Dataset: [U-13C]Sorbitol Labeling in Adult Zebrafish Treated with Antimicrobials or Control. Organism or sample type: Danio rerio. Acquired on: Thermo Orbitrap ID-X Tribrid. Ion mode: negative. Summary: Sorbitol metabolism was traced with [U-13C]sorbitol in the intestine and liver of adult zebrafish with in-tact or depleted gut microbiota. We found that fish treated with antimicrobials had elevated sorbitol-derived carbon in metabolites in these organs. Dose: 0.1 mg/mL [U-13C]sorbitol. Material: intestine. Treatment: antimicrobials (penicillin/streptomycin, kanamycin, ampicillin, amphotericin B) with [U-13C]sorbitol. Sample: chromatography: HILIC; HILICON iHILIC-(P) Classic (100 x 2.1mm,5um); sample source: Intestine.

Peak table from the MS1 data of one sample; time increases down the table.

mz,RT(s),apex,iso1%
201.025,717,7.9e3,-
223.020,717,6.6e3,-
101.061,717,5.1e3,-
116.929,717,3.6e3,-
114.936,718,2.9e4,-
94.981,718,5.8e4,-
217.003,718,3.4e4,-
116.072,718,1.4e4,6
116.934,718,9.9e3,-
165.019,718,5.4e3,-
171.102,718,3.7e3,-
99.006,719,3.6e4,-
120.039,720,1.5e4,-
163.025,720,7.3e3,-
204.970,720,4.0e3,-
96.970,720,1.4e5,-
115.003,720,6.8e3,-
143.991,720,5.2e3,-
288.131,720,4.4e3,-
87.003,720,3.9e3,-
242.114,720,3.7e3,-
119.032,720,3.5e3,-
246.981,720,3.5e3,-
146.966,721,1.1e5,-
78.959,721,4.3e4,-
87.009,721,3.5e3,-
287.100,722,3.6e3,-
260.125,723,1.1e4,12
181.009,723,5.2e3,-
117.020,723,7.9e3,-
112.988,723,6.3e3,-
78.959,724,3.0e4,-
125.900,724,2.7e4,-
116.935,724,4.4e3,-
112.052,724,4.1e3,-
96.970,726,8.5e4,-
141.023,726,3.6e3,-
133.016,726,9.0e4,-
289.033,728,1.3e4,7
217.994,729,3.9e3,-
71.014,729,2.2e4,-
217.992,729,5.7e3,-
162.984,729,5.2e3,-
72.993,729,4.0e3,-
71.014,730,2.4e4,-
255.235,730,6.6e3,-
68.996,731,3.6e3,-
156.947,732,4.0e3,-
88.041,733,3.6e3,-
133.021,734,5.6e3,-
133.010,734,5.0e3,-
241.059,734,4.3e3,-
125.900,735,3.5e4,-
363.054,735,8.2e3,-
120.038,736,1.3e4,-
362.051,737,1.2e5,-
243.011,737,4.4e3,-
384.033,737,4.3e3,15
96.970,738,8.8e4,-
174.961,738,3.8e3,-
270.103,738,3.7e3,-
125.900,739,3.8e4,1
116.008,739,3.7e3,-
94.981,741,6.0e4,-
141.014,741,7.1e3,-
165.019,742,6.2e3,14
71.014,742,2.4e4,-
78.959,744,1.9e4,-
147.030,744,5.4e3,-
73.030,745,2.6e4,-
88.041,745,6.2e3,-
87.009,745,4.1e3,-
120.038,745,1.5e4,-
112.052,746,4.8e3,-
204.970,747,5.9e3,-
141.013,747,4.8e3,-
78.959,748,2.6e4,-
146.966,748,1.2e5,-
156.946,748,1.6e4,-
96.970,750,7.7e4,-
117.019,751,1.4e4,-
75.009,751,1.1e4,-
143.991,752,8.1e3,-
135.030,753,1.9e4,-
223.020,753,8.1e3,-
141.013,753,6.6e3,-
207.014,754,5.5e3,-
246.981,754,5.0e3,-
125.900,754,4.1e4,-
142.020,755,6.1e4,-
217.003,755,3.4e4,-
130.087,755,3.0e4,-
181.009,755,6.5e3,-
125.900,756,3.2e4,-
288.083,757,7.9e3,-
129.056,757,5.6e3,-
116.935,758,3.9e3,-
270.101,760,5.6e3,-
96.970,761,7.8e4,-
99.007,761,3.8e4,-
